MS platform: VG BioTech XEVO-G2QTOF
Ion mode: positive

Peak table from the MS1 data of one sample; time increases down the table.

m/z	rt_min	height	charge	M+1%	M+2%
1165.441	4.28	6.6e2	-	-	-
374.224	4.29	9.7e2	-	-	-
1121.525	4.29	7.7e2	-	-	-
783.428	4.29	5.2e2	1	32	-
590.283	4.29	7.6e2	-	-	-
1202.432	4.29	1.2e3	-	-	-
467.231	4.29	7.0e2	-	-	-
596.160	4.29	4.6e2	-	-	-
585.339	4.29	4.6e2	-	-	-
971.434	4.29	7.4e2	1	40	-
225.149	4.29	6.5e2	-	-	-
1121.470	4.29	5.4e2	-	-	-
742.409	4.29	5.0e2	-	-	-
547.203	4.29	8.9e2	-	-	-
611.306	4.29	5.6e2	-	-	-
309.219	4.29	4.9e2	-	-	-
121.065	4.30	4.8e2	-	-	-
609.294	4.30	9.9e2	-	-	-
301.182	4.30	6.8e2	-	-	-
254.152	4.30	9.1e2	-	-	-
741.402	4.30	1.0e3	1	41	-
585.216	4.30	8.0e2	-	-	-
151.112	4.30	8.7e2	-	-	-
594.296	4.30	6.7e2	-	-	-
606.257	4.30	6.4e2	-	-	-
319.191	4.30	5.8e2	-	-	-
562.192	4.30	5.2e2	1	42	-
858.378	4.30	5.0e2	-	-	-
510.218	4.31	5.7e2	1	30	-
526.202	4.31	5.3e2	-	-	-
526.210	4.31	8.1e2	-	-	-
285.185	4.31	4.7e2	-	-	-
841.351	4.31	1.3e3	1	70	18
619.254	4.31	4.6e2	-	-	-
467.238	4.32	8.0e2	-	-	-
611.300	4.32	7.4e2	1	40	-
1186.401	4.32	5.1e2	-	-	-
236.144	4.32	1.0e3	-	-	-
319.187	4.32	9.0e2	-	-	-
1121.484	4.32	6.9e2	-	-	-
398.182	4.32	5.9e2	-	-	-
301.185	4.32	5.2e2	-	-	-
267.173	4.32	5.0e2	-	-	-
254.154	4.32	1.4e3	-	-	-
609.289	4.32	7.2e2	-	-	-
1185.385	4.32	9.5e2	-	-	-
406.201	4.32	6.7e2	1	34	-
303.122	4.33	8.2e2	-	-	-
504.270	4.33	7.5e2	-	-	-
283.166	4.33	6.5e2	-	-	-
301.179	4.33	6.1e2	-	-	-
842.354	4.33	5.8e2	-	-	-
565.206	4.33	5.2e2	-	-	-
753.322	4.33	6.1e2	-	-	-
453.265	4.34	6.0e2	-	-	-
841.345	4.34	7.1e2	-	-	-
590.276	4.34	6.1e2	-	-	-
405.193	4.34	4.8e2	-	-	-
401.161	4.34	7.1e2	1	28	-
609.281	4.34	4.9e2	-	-	-
595.173	4.34	7.9e2	-	-	-
485.248	4.34	9.1e2	-	-	-
607.280	4.34	5.1e2	-	-	-
404.189	4.34	1.5e3	-	-	-
339.108	4.35	6.0e2	-	-	-
584.236	4.35	4.7e2	-	-	-
327.230	4.35	7.1e2	-	-	-
595.166	4.35	7.3e2	-	-	-
453.258	4.35	4.9e2	-	-	-
987.473	4.35	7.5e2	-	-	-
585.241	4.35	5.4e2	-	-	-
603.355	4.35	9.7e2	-	-	-
404.186	4.36	9.6e2	-	-	-
621.365	4.36	7.9e2	-	-	-
405.278	4.36	5.1e2	-	-	-
169.086	4.36	1.2e3	1	14	-
988.486	4.36	5.0e2	-	-	-
423.289	4.36	8.7e2	-	-	-
137.096	4.36	1.0e3	-	-	-
441.297	4.36	1.0e3	-	-	-
583.225	4.37	1.2e3	-	-	-
585.252	4.37	6.0e2	-	-	-
621.378	4.37	5.8e2	-	-	-
825.423	4.37	5.6e2	-	-	-
604.355	4.37	4.7e2	-	-	-
130.967	4.37	4.7e2	-	-	-
213.185	4.37	1.3e3	1	23	-
933.266	4.37	1.3e3	1	52	14
609.296	4.37	6.7e2	-	-	-
416.265	4.37	5.4e2	-	-	-
987.490	4.37	8.1e2	-	-	-
963.282	4.37	5.4e2	-	-	-
487.269	4.37	4.7e2	-	-	-
323.259	4.37	1.1e3	-	-	-
314.139	4.37	1.1e3	-	-	-
339.109	4.37	5.7e2	-	-	-
287.239	4.38	1.0e3	-	-	-
173.134	4.38	7.6e2	-	-	-
464.209	4.38	4.9e2	-	-	-
503.327	4.38	5.3e2	-	-	-
309.216	4.38	5.1e2	-	-	-
987.462	4.38	4.9e2	-	-	-
563.195	4.38	1.3e3	-	-	-
585.235	4.38	9.8e2	-	-	-
372.208	4.38	6.0e2	-	-	-
592.208	4.38	5.4e2	-	-	-
305.248	4.38	1.1e3	-	-	-
405.131	4.38	6.9e2	-	-	-
339.105	4.38	4.6e2	-	-	-
592.305	4.38	1.1e3	-	-	-
345.134	4.38	6.4e2	-	-	-
287.059	4.38	6.2e2	-	-	-
409.167	4.38	5.5e2	-	-	-
595.164	4.38	4.8e2	-	-	-
585.248	4.39	7.3e2	-	-	-
225.146	4.39	5.4e2	-	-	-
213.183	4.39	1.2e3	-	-	-
305.245	4.39	1.2e3	-	-	-
475.220	4.39	1.2e3	-	-	-
239.181	4.39	7.6e2	-	-	-
285.189	4.39	5.3e2	-	-	-
593.292	4.39	4.8e2	-	-	-
169.083	4.39	9.0e2	-	-	-
483.238	4.39	8.4e2	1	29	-
465.228	4.39	5.5e2	-	-	-
473.198	4.39	5.0e2	-	-	-
483.246	4.39	5.0e2	-	-	-
287.234	4.40	6.3e2	-	-	-
625.286	4.40	6.3e2	-	-	-
590.273	4.40	5.4e2	-	-	-
469.252	4.40	4.8e2	-	-	-
609.292	4.40	7.2e2	-	-	-
593.303	4.40	6.1e2	-	-	-
267.173	4.40	5.9e2	-	-	-
1038.505	4.40	4.9e2	-	-	-
483.231	4.40	7.7e2	-	-	-
475.206	4.40	6.3e2	1	33	-
1037.525	4.40	6.0e2	-	-	-
457.207	4.40	1.3e3	-	-	-
239.179	4.40	9.6e2	-	-	-
325.112	4.40	7.5e2	-	-	-
199.061	4.40	6.5e2	-	-	-
257.190	4.41	1.1e3	1	24	-
609.286	4.41	5.9e2	-	-	-
628.301	4.41	1.3e3	-	-	-
439.196	4.41	6.3e2	-	-	-
1037.503	4.41	6.2e2	-	-	-
585.242	4.41	4.9e2	-	-	-
753.322	4.41	6.6e2	-	-	-
127.039	4.42	5.0e2	-	-	-
753.333	4.42	5.2e2	1	61	-
590.285	4.42	4.7e2	-	-	-
738.350	4.42	6.5e2	-	-	-
285.183	4.42	5.3e2	-	-	-
583.217	4.42	5.6e2	-	-	-
562.187	4.42	5.4e2	-	-	-
475.219	4.43	6.8e2	-	-	-
375.238	4.43	5.4e2	-	-	-
590.272	4.43	5.2e2	-	-	-
158.961	4.43	1.1e3	-	-	-
416.259	4.44	7.1e2	-	-	-
339.114	4.44	4.7e2	-	-	-
251.127	4.44	5.8e2	-	-	-
173.133	4.44	5.0e2	-	-	-
192.146	4.44	8.0e2	-	-	-
609.297	4.44	6.5e2	-	-	-
163.148	4.44	6.3e2	-	-	-
213.187	4.44	6.2e2	-	-	-
169.086	4.45	5.8e2	-	-	-
753.335	4.45	5.4e2	1	37	-
210.157	4.45	1.6e3	-	-	-
624.287	4.45	1.3e3	-	-	-
963.285	4.45	6.5e2	-	-	-
611.311	4.45	6.0e2	-	-	-
151.111	4.45	5.4e2	-	-	-
372.212	4.45	6.2e2	-	-	-
409.162	4.45	1.4e3	1	22	-
622.270	4.45	6.2e2	-	-	-
1169.392	4.45	7.7e2	1	55	28
622.263	4.45	6.2e2	-	-	-
225.150	4.45	4.9e2	-	-	-
457.213	4.46	6.4e2	-	-	-
339.108	4.46	6.4e2	-	-	-
935.287	4.46	6.3e2	-	-	-
130.966	4.46	5.1e2	-	-	-
457.293	4.46	4.7e2	-	-	-
211.167	4.46	8.4e2	-	-	-
626.292	4.46	7.7e2	-	-	-
604.252	4.46	9.0e2	-	-	-
608.305	4.46	8.2e2	-	-	-
963.271	4.46	7.1e2	-	-	-
439.284	4.46	5.7e2	-	-	-
839.349	4.47	8.0e2	-	-	-
626.299	4.47	7.1e2	-	-	-
934.235	4.47	6.2e2	-	-	-
609.293	4.47	6.8e2	-	-	-
371.208	4.47	1.3e3	1	26	-
225.147	4.47	5.1e2	-	-	-
193.156	4.47	8.1e2	-	-	-
421.272	4.47	5.5e2	-	-	-
839.326	4.48	1.1e3	-	-	-
207.138	4.48	6.2e2	-	-	-
441.295	4.48	5.3e2	-	-	-
610.298	4.48	1.0e3	-	-	-
609.287	4.48	6.2e2	-	-	-
604.246	4.48	4.6e2	-	-	-
624.284	4.48	1.1e3	-	-	-
737.338	4.48	4.6e2	-	-	-
610.320	4.48	6.2e2	-	-	-
583.221	4.49	1.1e3	1	48	-
737.344	4.49	4.7e2	-	-	-
423.286	4.50	6.4e2	-	-	-
594.293	4.50	5.2e2	-	-	-
303.230	4.50	4.9e2	-	-	-
609.293	4.50	8.5e2	-	-	-
409.165	4.50	6.6e2	-	-	-
169.085	4.50	5.2e2	-	-	-
485.256	4.50	5.1e2	-	-	-
381.140	4.50	4.7e2	-	-	-
567.227	4.50	4.6e2	-	-	-
610.316	4.50	1.0e3	-	-	-
711.258	4.50	7.0e2	-	-	-
409.173	4.50	5.0e2	-	-	-
137.096	4.50	1.1e3	-	-	-
737.331	4.50	8.3e2	-	-	-
469.259	4.50	4.6e2	-	-	-
609.285	4.51	1.0e3	-	-	-
624.267	4.51	5.1e2	-	-	-
739.351	4.51	4.7e2	-	-	-
591.280	4.51	1.0e3	-	-	-
457.208	4.51	5.3e2	-	-	-
227.163	4.51	4.9e2	-	-	-
119.088	4.52	6.9e2	-	-	-
207.136	4.52	5.3e2	-	-	-
305.243	4.52	4.6e2	-	-	-
109.100	4.52	4.9e2	-	-	-
409.155	4.52	5.2e2	-	-	-
251.128	4.52	5.1e2	-	-	-
567.234	4.52	4.7e2	-	-	-
625.268	4.52	6.1e2	-	-	-
607.303	4.52	5.4e2	-	-	-
461.236	4.52	4.8e2	-	-	-
738.324	4.52	4.7e2	-	-	-
212.173	4.53	1.1e3	-	-	-
595.313	4.53	6.7e2	-	-	-
416.266	4.53	4.8e2	-	-	-
578.298	4.53	4.7e2	-	-	-
591.290	4.53	1.3e3	-	-	-
119.085	4.53	9.0e2	-	-	-
409.168	4.53	5.0e2	-	-	-
411.184	4.53	4.9e2	-	-	-
622.275	4.53	1.4e3	-	-	-
577.300	4.53	1.4e3	-	-	-
173.131	4.53	4.7e2	-	-	-
233.117	4.53	5.1e2	-	-	-
381.137	4.53	4.9e2	-	-	-
209.154	4.54	1.2e3	-	-	-
563.189	4.54	5.6e2	-	-	-
194.162	4.54	4.6e2	-	-	-
659.229	4.54	4.6e2	-	-	-
589.260	4.54	6.4e2	-	-	-
135.117	4.54	1.5e3	1	16	-
411.179	4.54	8.6e2	-	-	-
563.209	4.54	5.8e2	-	-	-
738.350	4.54	1.2e3	-	-	-
610.317	4.54	7.0e2	-	-	-
567.226	4.54	6.0e2	-	-	-
739.351	4.54	1.1e3	1	49	12
583.229	4.54	5.2e2	-	-	-
753.330	4.55	7.9e2	-	-	-
577.310	4.55	5.1e2	-	-	-
738.334	4.55	9.7e2	-	-	-
123.116	4.55	6.7e2	-	-	-
996.489	4.55	7.5e2	-	-	-
755.346	4.56	1.1e3	-	-	-
158.961	4.56	8.7e2	-	-	-
622.266	4.56	5.0e2	-	-	-
1109.526	4.56	4.8e2	-	-	-
754.342	4.56	4.8e2	-	-	-
738.352	4.56	9.0e2	-	-	-
810.357	4.56	7.2e2	-	-	-
111.020	4.56	5.0e2	-	-	-
365.140	4.56	4.7e2	-	-	-
576.307	4.56	1.3e3	-	-	-
165.127	4.56	7.8e2	-	-	-
575.293	4.56	7.6e2	-	-	-
401.158	4.56	8.1e2	-	-	-
1162.454	4.56	7.9e2	-	-	-
1247.553	4.56	6.5e2	-	-	-
997.503	4.56	5.4e2	1	57	-
147.117	4.56	5.4e2	-	-	-
123.118	4.56	5.0e2	-	-	-
755.337	4.56	1.4e3	-	-	-
389.125	4.56	8.2e2	-	-	-
628.288	4.56	5.0e2	-	-	-
593.278	4.57	7.2e2	-	-	-
756.331	4.57	5.4e2	1	31	-
739.366	4.57	4.9e2	-	-	-
411.174	4.57	4.7e2	-	-	-
549.214	4.57	8.6e2	-	-	-
594.306	4.57	8.2e2	-	-	-
193.165	4.57	5.0e2	-	-	-
1224.509	4.57	8.0e2	-	-	-
1143.548	4.57	7.6e2	-	-	-
996.495	4.57	6.5e2	-	-	-
1142.559	4.57	5.7e2	-	-	-
738.336	4.57	5.2e2	-	-	-
439.196	4.57	1.1e3	-	-	-
1248.565	4.57	5.3e2	-	-	-
755.355	4.57	9.9e2	-	-	-
628.281	4.57	4.7e2	-	-	-
305.246	4.58	6.0e2	-	-	-
303.234	4.58	5.3e2	-	-	-
565.219	4.58	5.1e2	-	-	-
501.252	4.58	5.1e2	1	38	-
1142.535	4.58	1.2e3	-	-	-
185.080	4.58	7.3e2	-	-	-
1144.546	4.58	6.3e2	1	62	-
584.224	4.58	6.8e2	-	-	-
167.070	4.59	1.1e3	-	-	-
549.222	4.59	9.5e2	1	38	36
1142.518	4.59	6.8e2	1	50	-
153.127	4.59	6.5e2	-	-	-
339.110	4.59	6.0e2	-	-	-
567.226	4.59	5.8e2	-	-	-
616.291	4.59	1.4e3	2	94	-
547.199	4.59	9.6e2	-	-	-
547.215	4.59	5.3e2	-	-	-
565.205	4.59	5.3e2	-	-	-
640.286	4.59	8.6e2	-	-	-
1220.534	4.60	4.6e2	-	-	-
501.253	4.60	5.5e2	-	-	-
1142.562	4.60	4.9e2	-	-	-
125.059	4.60	5.8e2	-	-	-
1127.585	4.60	5.8e2	-	-	-
1232.569	4.60	1.3e3	-	-	-
1126.559	4.60	1.1e3	-	-	-
1128.570	4.60	9.0e2	-	-	-
1221.039	4.60	6.9e2	1	48	-
1209.512	4.60	6.2e2	1	64	44
272.637	4.60	6.1e2	-	-	-
424.204	4.61	7.2e2	1	31	-
1128.526	4.61	7.0e2	-	-	-
1209.535	4.61	5.9e2	1	115	73
567.243	4.61	5.4e2	-	-	-
404.199	4.61	1.4e3	-	-	-
1194.572	4.61	1.3e3	-	-	-
573.274	4.61	6.5e2	-	-	-
755.324	4.61	8.7e2	-	-	-
1233.575	4.61	8.4e2	-	-	-
1212.044	4.61	5.8e2	2	193	-
291.179	4.61	5.6e2	-	-	-
1195.605	4.61	4.6e2	1	45	-
277.631	4.61	1.4e3	1	25	-
1231.565	4.61	1.4e3	-	-	-
1030.507	4.61	7.7e2	1	62	-
612.304	4.61	6.9e2	-	-	-
549.214	4.61	6.7e2	-	-	-
1130.534	4.61	4.6e2	-	-	-
1195.563	4.61	8.2e2	1	73	22
594.273	4.61	5.2e2	-	-	-
1221.539	4.61	7.0e2	1	46	-
451.244	4.61	5.1e2	-	-	-
265.158	4.62	6.9e2	-	-	-
636.299	4.62	5.9e2	-	-	-
283.167	4.62	8.8e2	-	-	-
1128.528	4.62	7.2e2	1	74	-
125.096	4.62	6.5e2	-	-	-
295.642	4.62	6.4e2	-	-	-
1129.586	4.62	6.1e2	-	-	-
1075.551	4.62	6.1e2	-	-	-
277.633	4.62	1.5e3	-	-	-
438.193	4.62	1.3e3	-	-	-
576.305	4.62	1.0e3	-	-	-
1126.517	4.62	6.3e2	-	-	-
272.639	4.62	6.2e2	-	-	-
1233.559	4.62	5.8e2	-	-	-
287.138	4.63	8.2e2	-	-	-
1110.525	4.63	6.6e2	-	-	-
272.643	4.63	5.9e2	-	-	-
451.250	4.63	5.1e2	-	-	-
641.270	4.63	1.2e3	-	-	-
574.260	4.63	8.6e2	-	-	-
755.351	4.63	6.3e2	-	-	-
992.428	4.63	1.1e3	-	-	-
622.270	4.63	1.0e3	1	29	-
641.294	4.63	9.3e2	-	-	-
286.629	4.63	7.0e2	-	-	-
424.207	4.63	6.4e2	-	-	-
554.249	4.63	4.8e2	-	-	-
1081.538	4.64	1.0e3	2	198	-
407.299	4.64	9.7e2	-	-	-
423.101	4.64	7.3e2	-	-	-
1083.009	4.64	5.2e2	-	-	-
1081.510	4.64	1.1e3	2	65	-
311.239	4.64	7.6e2	-	-	-
467.243	4.64	7.2e2	1	32	-
642.281	4.64	6.2e2	-	-	-
622.282	4.64	5.7e2	-	-	-
993.430	4.64	5.3e2	1	50	-
